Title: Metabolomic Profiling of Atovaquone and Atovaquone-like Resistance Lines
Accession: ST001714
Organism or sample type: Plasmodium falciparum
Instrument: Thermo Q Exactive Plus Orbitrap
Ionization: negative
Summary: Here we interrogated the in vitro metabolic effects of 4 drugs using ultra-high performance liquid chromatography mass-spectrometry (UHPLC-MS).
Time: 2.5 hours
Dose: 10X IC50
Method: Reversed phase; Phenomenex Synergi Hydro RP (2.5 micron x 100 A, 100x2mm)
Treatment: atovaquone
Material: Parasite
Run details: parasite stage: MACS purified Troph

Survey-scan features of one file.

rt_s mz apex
626 305.023 2.7e5
630 485.135 1.8e5
632 384.033 3.4e5
632 725.110 9.3e4
633 710.099 2.5e5
633 445.017 1.3e5
633 348.038 1.2e5
633 732.081 8.8e4
633 363.049 1.1e5
634 369.022 5.2e5
634 695.088 2.1e5
634 445.008 9.6e4
635 174.993 2.8e5
638 171.066 1.6e5
638 256.996 1.5e5
638 259.130 3.3e5
638 263.013 9.1e4
641 352.159 1.6e5
642 199.059 5.1e5
642 265.169 1.1e5
642 213.038 1.2e5
642 131.071 1.1e5
643 289.214 4.2e5
643 117.929 3.1e5
643 177.077 1.5e5
643 352.065 1.2e5
643 401.184 9.2e4
643 127.077 1.0e5
644 145.051 3.9e5
644 341.318 3.0e5
644 505.167 2.8e5
644 127.040 2.5e5
644 162.931 1.1e5
644 159.023 1.0e5
644 196.134 1.0e5
645 210.150 6.0e5
645 237.092 5.3e5
645 206.119 4.4e5
645 199.001 4.0e5
645 635.124 3.7e5
